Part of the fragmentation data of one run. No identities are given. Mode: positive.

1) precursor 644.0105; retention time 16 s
644.0103 100
342.1941 15
475.8219 12
642.2853 9
551.5390 9
226.1067 8
114.8940 7
94.0237 7
207.0924 6
295.0387 6
337.8350 6
230.1561 6
549.5022 6
432.9759 6
433.0595 6
546.1487 6
123.1154 6
319.1847 6

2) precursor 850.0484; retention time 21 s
808.0027 100
809.0050 16
850.0434 12
339.9414 10
675.9875 9
563.9709 7
232.9209 5
632.8906 5
319.9400 4
649.7734 4
451.9473 4
588.0717 4
460.9845 4
83.0211 4
245.9329 4
215.9676 4
583.9777 4
818.6414 4

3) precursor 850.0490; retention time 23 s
807.9998 100
809.0121 24
850.0441 15
227.9255 11
809.9924 10
677.9959 7
299.9316 6
245.9367 5
319.9348 4
149.9464 4
765.0061 3
162.0355 3
662.2081 3
676.9699 3
83.0217 3
247.9191 3
735.7390 3
342.8566 3

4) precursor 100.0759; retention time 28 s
100.0741 100
83.0879 11

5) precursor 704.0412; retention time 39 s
644.0107 100
568.3154 12
473.2729 10
601.9992 9
645.0089 9
580.9692 8
434.9226 8
689.1049 8
643.7031 7
663.6653 7
646.0095 7
618.7689 7
567.7860 6
547.9469 6
428.8177 6
643.2339 6
653.2601 5
646.4832 4

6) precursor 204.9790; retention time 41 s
84.9586 100
145.0204 39
163.0254 36
181.9513 30
181.0170 30
167.9198 27
163.0052 24
195.0556 19
158.0043 16
118.9446 15
197.0123 15
199.1314 14
105.9365 14
131.9531 14
189.0102 14
109.0679 12
148.9906 12
161.0415 12

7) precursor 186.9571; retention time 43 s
84.9597 100
163.9633 13
125.9889 12
123.0799 11
114.9779 10
173.9713 10
151.0750 8
100.9896 7
91.0561 7
170.1112 7
160.9732 7
109.0669 6
145.0141 6
171.0959 6
162.0087 6
134.9587 6
141.9591 6
128.9469 5

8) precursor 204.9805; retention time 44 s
84.9594 100
163.0326 81
118.9456 33
100.9319 26
164.9837 26
181.0376 25
144.1039 24
132.9706 23
204.9796 21
135.9472 21
163.0074 20
105.9333 20
181.0083 20
162.0141 17
90.9764 16
80.9460 15
136.9910 15
102.9724 14

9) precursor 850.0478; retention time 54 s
808.0031 100
809.0146 28
807.9467 18
675.9805 14
850.0573 14
164.9615 13
810.0334 12
246.9274 11
184.9674 11
640.7892 10
216.9541 9
680.7188 9
243.9357 8
359.9500 8
543.9753 8
308.9785 8
480.9315 8
299.9218 8

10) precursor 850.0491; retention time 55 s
807.9951 100
809.0049 12
563.9754 11
245.9317 10
359.9421 9
167.9310 7
244.9970 7
433.7482 6
676.0063 6
679.8022 6
667.7550 6
152.9994 6
432.0773 6
246.9227 6
155.9792 6
210.9221 6
319.9227 6
617.6484 6

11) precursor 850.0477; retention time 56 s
807.9979 100
850.0528 24
675.9832 20
227.9263 16
808.9920 13
809.0124 13
227.8267 9
285.9183 8
809.9996 8
344.8916 7
164.9589 7
252.9275 7
162.9625 6
416.9850 6
847.8762 6
320.9149 6
696.8654 6
125.0198 6

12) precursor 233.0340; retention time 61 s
84.9594 100
193.0023 32
125.9871 24
156.9841 24
144.9610 22
145.0204 19
99.0434 17
207.0183 15
210.9748 15
118.9996 14
144.0025 14
216.0806 14
225.0351 13
208.9434 13
230.9882 13
157.9917 12
100.9639 12
102.9714 12

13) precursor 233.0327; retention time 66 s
84.9615 100
125.9866 58
162.0033 54
144.9574 30
163.0221 29
183.0231 26
143.9758 24
145.0155 23
181.0360 20
181.9461 19
177.1208 19
186.9260 19
97.0658 17
174.9957 17
155.1094 17
157.0892 17
193.0063 17
208.9655 17

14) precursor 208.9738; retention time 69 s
84.9595 100
181.0366 33
163.0289 32
126.9977 23
137.9565 19
139.0347 18
199.0506 17
121.9645 16
179.0213 16
190.9678 15
109.1028 14
166.9590 14
123.9479 14
167.0227 14
145.0192 13
121.1037 13
145.9306 13
150.9352 11

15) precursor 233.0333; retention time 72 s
84.9599 100
163.0340 64
125.9825 36
157.9870 32
86.9551 26
193.0033 25
161.9997 19
145.0631 18
215.0276 17
90.9449 16
223.0560 15
225.0303 15
182.0380 15
191.9674 15
190.9645 14
208.9730 14
143.9975 14
173.0952 14

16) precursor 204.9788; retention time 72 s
84.9598 100
163.0290 34
136.9529 24
163.0042 23
145.0172 21
102.9785 19
100.9310 18
159.0861 17
181.0397 15
118.9308 14
164.9630 13
133.9424 11
203.0654 11
144.0039 11
159.1189 10
162.0034 10
169.0882 10
120.9425 10

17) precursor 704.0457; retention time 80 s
644.0115 100
645.0206 30
643.9057 14
212.0307 11
209.9421 10
590.8970 10
324.9207 9
302.7736 7
309.9420 7
548.9784 7
448.9668 6
494.8646 6
234.9211 6
501.9953 6
570.7563 6
450.8203 6
540.8272 6
127.0364 5

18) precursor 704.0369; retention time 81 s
644.0126 100
645.0242 14
370.8615 10
223.9286 9
248.7972 9
363.9645 8
643.8436 7
412.4572 7
313.9420 7
351.1063 7
490.3192 7
677.0013 6
533.0212 6
80.9474 5
467.2206 5
622.0282 5
628.7916 4
644.7355 4

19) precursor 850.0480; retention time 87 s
808.0021 100
808.9933 18
675.9774 12
721.8904 11
666.3406 9
183.9532 9
583.9781 8
168.9944 8
318.9261 8
451.9456 8
299.9361 7
654.9532 7
850.0606 7
630.4604 7
383.9969 7
623.0389 7
231.9037 7
317.9376 7

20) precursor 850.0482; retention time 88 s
807.9995 100
850.0581 13
808.9909 11
809.9894 10
227.9304 10
411.9466 8
83.0210 8
193.9986 6
228.9091 6
254.9748 6
285.0225 6
295.9279 6
186.9414 6
339.9312 6
809.1086 6
595.8522 6
115.0365 6
253.9942 6

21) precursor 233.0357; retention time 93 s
84.9587 100
125.9876 71
162.0082 32
181.0400 28
143.9995 23
211.0116 23
162.9654 21
165.0377 19
163.0077 19
183.9224 19
145.0114 17
115.0064 15
188.0020 15
144.9568 15
113.9648 14
120.9821 14
162.9494 14
102.9704 14

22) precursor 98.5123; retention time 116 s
87.0043 100
96.0107 25
97.0106 17
88.0202 15
95.0127 13
86.0052 11

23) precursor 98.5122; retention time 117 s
87.0042 100
96.0100 52
85.0249 15
86.9815 14
90.9473 12
95.9252 11

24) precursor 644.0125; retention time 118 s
644.0132 100
392.9610 22
472.8727 21
454.3239 19
287.7664 18
401.9969 17
194.0834 16
187.9350 14
342.8682 14
444.4647 14
286.9503 14
308.9725 14
330.9331 14
317.1590 13
336.8434 13
341.0593 13
487.1402 13
345.0151 13

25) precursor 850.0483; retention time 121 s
808.0055 100
809.9978 21
175.9886 19
213.9763 16
452.9423 15
809.0262 14
319.9322 14
614.7784 14
687.0005 12
808.9963 11
321.9326 11
336.9386 10
670.7616 10
811.0061 10
243.9490 10
202.9953 9
245.9020 9
245.9370 9

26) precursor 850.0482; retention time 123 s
807.9996 100
809.0026 30
850.0512 27
210.9234 13
176.1053 10
212.9313 9
185.9467 9
232.9267 8
808.2526 8
149.9454 8
563.7485 8
394.9839 7
194.0043 7
280.8438 7
327.9815 7
564.9570 7
506.8132 6
267.9930 6

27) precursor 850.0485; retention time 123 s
808.0003 100
809.0037 13
850.0452 12
246.9238 10
299.9268 9
175.9885 8
676.0006 8
258.0039 7
234.9662 7
339.9484 7
557.9786 6
80.9473 6
384.7953 6
248.9182 5
449.9628 5
232.9169 5
493.8103 5
272.0596 5

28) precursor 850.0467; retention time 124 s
808.0021 100
850.0415 24
808.9958 12
675.9838 9
247.9336 7
169.0658 6
267.0226 6
704.4069 6
622.0327 5
129.0488 5
728.8668 5
246.0570 5
512.9422 5
342.4244 5
451.9508 5
367.9936 5
546.2614 5
248.9146 4

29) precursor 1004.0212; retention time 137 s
943.9924 100
945.0013 28
946.0061 20
655.1653 11
327.8383 10
540.8790 10
317.9259 9
412.8473 9
727.7165 8
855.7128 8
820.6949 8
362.7748 8
432.6542 8
590.2065 8
783.8578 8
414.8481 6
919.9272 6
610.9186 6

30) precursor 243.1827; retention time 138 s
243.1845 100
193.1363 21
102.0925 18
141.9572 16
216.9855 15
185.9909 14
114.9652 12
202.1087 12
233.0173 10
115.0354 10
123.1191 10
107.9479 10
197.1265 10
131.0921 9
180.9918 9
184.9825 9
194.1394 9
212.0255 9

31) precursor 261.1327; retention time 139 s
261.1316 100
176.9534 27
179.0240 23
245.0298 23
144.0000 22
192.9762 22
169.0224 21
176.9812 19
257.0103 19
128.0020 17
230.0101 17
175.0438 15
185.9794 15
226.0441 15
185.0134 15
157.0913 14
202.1110 14
227.1307 14

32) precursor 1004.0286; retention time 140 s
943.9918 100
945.0020 37
83.0224 25
414.4109 18
944.8273 12
710.9939 11
589.0536 11
802.6481 9
767.6486 9
803.2626 9
862.7356 8
206.8251 8
563.3183 8
657.7509 8
480.8291 8
828.6969 8
793.6705 8
843.0033 8

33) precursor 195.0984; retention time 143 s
195.0971 100
135.0424 20
138.0649 17
89.0594 11
153.9927 11
170.9936 9
172.0150 9
172.9890 8
176.0311 8
170.9459 7
184.0756 7
129.9601 7
161.0603 7
170.9782 7
112.0475 7
154.9389 6
174.0075 6
83.9289 5

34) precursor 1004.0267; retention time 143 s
943.9903 100
944.9905 14
434.2329 12
83.0258 11
658.3887 11
260.8545 10
621.6975 9
583.7347 8
312.8369 8
425.1573 8
495.5302 8
769.9540 8
820.9717 8
826.4644 8
922.9800 8
576.7596 7
622.9419 7
824.9045 7

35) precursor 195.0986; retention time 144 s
107.0620 100
128.0293 93
169.9533 93
138.0708 82
168.9808 82
160.0830 80
133.0629 76
121.1053 73
140.9689 73
188.0224 69
84.9598 67
93.0710 62
160.9081 60
113.9646 58
112.1387 49
137.1290 47
170.9782 40

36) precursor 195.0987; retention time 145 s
195.0986 100
135.0422 79
111.0187 22
137.0951 19
173.0069 17
186.9914 17
191.0560 16
139.0768 16
126.9968 15
159.1142 15
102.9498 15
169.0442 15
138.0625 14
191.1211 14
159.0065 14
175.9896 12
141.0018 10
137.0809 10

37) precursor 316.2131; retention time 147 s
316.2144 100
216.1250 19
159.0596 13
213.1656 9
84.0816 8
191.0653 8
274.1360 8
142.9832 7
175.0315 7
226.9626 6
244.1593 6
276.1110 6
185.0807 6
245.0407 6
236.0039 6
263.0455 6
84.9594 5
176.0899 5

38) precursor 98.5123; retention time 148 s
96.0089 100
87.0049 99
76.0157 20
94.0259 17
88.0235 17
96.0328 15

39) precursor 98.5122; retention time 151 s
87.0032 100
96.0085 66
77.9988 32
97.0059 7

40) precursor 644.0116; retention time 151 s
644.0051 100
505.0166 21
348.9214 20
462.9857 19
431.7734 18
296.9671 17
133.0641 17
257.9508 16
309.2862 16
378.9195 16
561.5549 16
169.1319 15
473.8559 15
433.0234 14
511.3358 14
273.0266 13
342.9816 12
358.9507 12

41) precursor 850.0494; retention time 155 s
808.0005 100
808.9914 19
164.9646 18
431.9460 14
809.9981 13
542.5369 13
359.9525 12
249.9007 11
702.7803 11
833.8397 11
378.4666 10
329.9811 10
234.9572 9
788.9607 9
564.9714 9
210.9178 9
227.0601 9
299.9066 9

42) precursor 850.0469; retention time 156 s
808.0035 100
809.0045 23
807.9346 13
810.0015 9
410.9510 9
675.9672 7
619.7545 7
319.9345 7
357.9514 7
500.9963 7
289.9550 7
590.9449 6
535.0366 6
216.9532 6
374.9746 6
266.9185 6
340.9380 6
496.9278 6

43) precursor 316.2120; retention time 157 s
102.0915 100
316.2095 92
171.1005 62
115.0399 18
81.0681 14
254.9985 10
276.8910 10
161.0524 9
124.1240 9
159.0577 9
103.0971 8
229.0283 8
271.2908 8
115.9578 8
271.2572 8
177.0262 8
215.9986 8
83.9772 7

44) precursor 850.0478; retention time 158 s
807.9985 100
809.0062 24
227.9248 16
619.8707 12
612.9816 11
247.9360 10
317.9283 10
436.9522 10
143.9509 10
665.7196 10
540.0165 9
695.9727 9
336.8813 8
740.7195 8
107.0300 8
297.9179 8
610.9802 8
750.8715 8

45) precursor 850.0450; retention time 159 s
807.9982 100
809.0134 25
850.0397 16
291.9423 13
429.9552 13
452.8151 12
540.8462 12
173.9990 11
675.9971 11
810.0503 10
485.9461 10
611.9399 10
181.0518 10
246.9144 10
458.7279 10
807.9062 10
655.9662 9
321.9764 9

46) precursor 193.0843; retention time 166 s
150.0111 100
168.9457 84
179.0194 64
132.9283 61
131.0013 59
133.0647 59
84.9633 56
170.9377 53
183.0769 52
131.0701 45
150.0906 42
165.0125 41
135.0433 39
181.0720 37
175.1004 31
151.0147 19

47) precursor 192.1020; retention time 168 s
192.1038 100
174.9986 7
113.0594 6
169.0035 6
184.0285 5
150.0875 5
81.0694 5
84.9581 5
166.9517 5
165.0126 4
133.9540 4
164.9879 4
135.0411 4
81.0151 4
175.9210 4
100.9709 3
162.1269 3

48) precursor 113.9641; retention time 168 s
113.9635 100
99.0108 16
90.9505 13
92.9484 12
93.0211 12
74.9751 11
109.1059 4

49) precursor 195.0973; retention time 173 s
135.0430 100
171.0096 24
165.0407 23
138.0671 20
87.9222 20
83.0581 17
135.9702 16
114.0656 15
113.9652 12
195.0994 5

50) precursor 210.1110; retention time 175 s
210.1126 100
119.0081 9
150.9332 9
92.9845 9
135.0806 9
206.0280 9
186.9232 8
148.9781 7
106.9962 7
198.0575 7
181.0397 7
168.9114 6
108.9889 5
157.9898 5
150.0972 5
129.9791 4

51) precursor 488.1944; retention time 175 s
210.1154 100
301.0734 44
302.0813 18
211.1127 12
211.1347 9
210.0834 8
347.9933 7
381.0326 7
395.2233 7
432.0390 7
201.0444 6
317.1801 6
353.0653 6
113.1329 6
242.8395 6
386.0276 6
298.0061 6
279.0981 5

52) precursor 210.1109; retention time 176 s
210.1084 100
108.9866 15
168.9425 14
126.9544 13
149.0590 12
168.0382 12
180.0834 11
137.0243 11
159.0238 11
90.9770 10
109.1077 10
151.0436 10
92.9044 10
202.0134 10
163.1555 8
193.0776 8
152.9434 7
189.0177 3

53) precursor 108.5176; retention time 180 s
87.0040 100
77.9957 84
96.0114 40
86.0056 33

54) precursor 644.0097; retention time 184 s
644.0082 100
279.1101 16
514.9368 16
358.9875 15
156.0384 14
338.0594 13
374.8954 13
352.8082 12
563.9046 12
401.8604 12
546.7955 12
281.9102 12
332.8837 12
441.9852 12
443.0656 12
601.0297 12
321.8616 11
250.9000 11

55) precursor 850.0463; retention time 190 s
808.0011 100
245.9403 18
808.9949 14
583.9796 14
317.9364 11
850.0491 10
456.8927 9
319.9341 9
623.4388 9
236.9673 8
106.9651 8
528.0364 8
685.7395 8
291.9421 8
320.9776 7
484.7170 7
598.9698 7
517.0230 7

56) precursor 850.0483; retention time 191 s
808.0017 100
809.0014 18
228.1297 8
257.9615 8
283.9167 8
412.8973 8
448.1628 7
730.9867 7
438.8616 7
693.9869 7
644.8873 7
523.9268 7
368.8791 6
467.8899 6
487.6790 6
579.1494 6
335.2065 6
543.9540 6

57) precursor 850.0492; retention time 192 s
807.9986 100
809.0192 20
850.0392 13
212.9154 10
185.9483 9
444.0894 8
655.9823 8
209.0804 8
615.1363 8
589.8790 7
270.9295 7
544.9635 7
319.9407 6
845.9580 6
274.9785 6
339.9564 6
611.0210 6
645.7358 6

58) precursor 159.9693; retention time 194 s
129.0537 100
101.0586 58
119.0838 12
85.0652 10
127.0352 10
112.0087 9
141.9579 8
132.9650 8
88.9882 7
141.0863 7
97.9709 7
135.9638 7
106.9917 6
107.9741 6
130.0560 6
148.9740 6
113.9676 5

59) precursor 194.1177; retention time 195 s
194.1155 100
171.0589 15
185.0836 14
183.0226 11
145.0481 10
173.0502 10
166.9507 9
178.0165 9
137.0938 9
178.1323 9
118.0760 9
138.0684 9
165.0514 9
140.0315 8
164.9810 8
190.9971 8
89.0599 7
152.9321 7

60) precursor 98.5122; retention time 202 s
87.0041 100
96.0103 30
79.0168 11
77.9967 3

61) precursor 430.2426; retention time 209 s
430.2468 100
216.1228 51
81.0694 12
180.9621 9
242.9467 9
298.2122 8
218.8690 8
425.3205 8
84.0828 8
310.9161 8
322.2549 8
284.9387 7
404.9988 7
115.0377 7
217.1255 7
379.0211 7
389.8722 7
297.7333 7

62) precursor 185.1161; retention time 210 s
185.1157 100
84.9601 29
125.9891 17
127.0777 15
163.0269 15
108.9490 12
140.0298 12
160.9538 12
160.9705 10
168.9887 10
142.9589 10
157.1354 10
179.0321 10
113.9682 9
161.0145 9
115.9680 8
131.9723 8
151.9170 8

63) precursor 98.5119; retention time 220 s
87.0035 100
96.0088 33
86.0222 20
86.0090 17
83.0481 17
87.0267 17
81.0681 14

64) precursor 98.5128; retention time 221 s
87.0046 100
96.0084 75
77.9996 31
79.0167 23
82.9972 12
85.0243 12
88.0049 10
88.0268 10
97.0058 8
89.1214 5

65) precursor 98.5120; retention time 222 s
87.0041 100
96.0091 42
87.9778 12
79.0216 11
97.0112 11
89.9409 7
80.9927 6

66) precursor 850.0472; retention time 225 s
807.9995 100
850.0524 16
807.9186 14
809.0003 11
229.9210 10
749.2318 10
228.9153 9
245.9364 9
240.8875 8
465.9428 8
807.7103 8
359.9433 7
643.9374 7
493.8482 6
285.9630 6
451.9594 6
456.2301 6
143.0544 6

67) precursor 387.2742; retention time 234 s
205.1333 100
206.1350 19
178.1220 15
183.1567 8
235.0287 7
196.1229 7
305.3784 6
318.9286 6
312.0407 6
225.1253 5
313.2118 5
239.0414 5
237.0890 5
251.0587 4
263.8573 4
245.0832 4
183.0260 4
233.0779 3

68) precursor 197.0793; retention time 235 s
197.0792 100
174.0798 14
179.0717 11
113.9652 10
161.0486 8
137.0572 7
117.0136 6
191.0215 5
98.9362 5
134.0481 5
151.9811 5
134.9959 4
183.1473 4
115.9652 4
119.0134 4

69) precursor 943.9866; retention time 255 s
943.9829 100
672.1671 33
695.7315 20
655.1479 19
866.5286 19
595.4237 18
737.7674 18
80.9478 17
329.0700 17
395.1729 17
240.0065 17
759.7805 17
811.3213 17
316.8588 16
550.9659 16
651.8927 16
395.2357 16
235.0001 15

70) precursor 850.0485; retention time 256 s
807.9937 100
808.9984 32
850.0508 11
810.0127 9
83.0239 8
299.9261 8
354.8217 8
431.9502 8
359.9382 7
245.9310 6
193.0833 6
808.7145 6
807.1896 6
136.0894 6
433.1726 6
480.0147 5
551.9106 5
659.8712 5

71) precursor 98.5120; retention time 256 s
87.0042 100
96.0099 67
82.9987 14

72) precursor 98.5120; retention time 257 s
87.0035 100
96.0087 63
88.0226 30
85.0242 19
77.9962 17
86.0036 16

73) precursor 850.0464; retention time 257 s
807.9987 100
809.0157 16
248.9178 12
809.9886 9
299.9241 8
850.0498 8
363.7438 7
583.0314 7
324.9591 7
186.1254 7
245.9366 6
451.9615 6
635.9604 6
228.9087 6
413.8309 6
458.9764 6
327.9874 5
569.2540 5

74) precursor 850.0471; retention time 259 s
808.0056 100
809.0129 27
850.0558 17
675.9865 15
215.9735 15
320.9136 13
842.3734 11
243.9382 10
242.1764 10
656.0153 10
319.9145 10
344.9727 9
163.9620 9
233.0848 9
243.1389 9
674.7976 9
144.0675 9
155.9813 9

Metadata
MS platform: maXis 4G
Study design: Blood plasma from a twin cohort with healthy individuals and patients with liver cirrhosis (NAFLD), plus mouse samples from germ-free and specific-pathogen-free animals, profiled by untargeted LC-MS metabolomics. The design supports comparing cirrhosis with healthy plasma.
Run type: blank
Dataset: Nobel twin study blood plasma
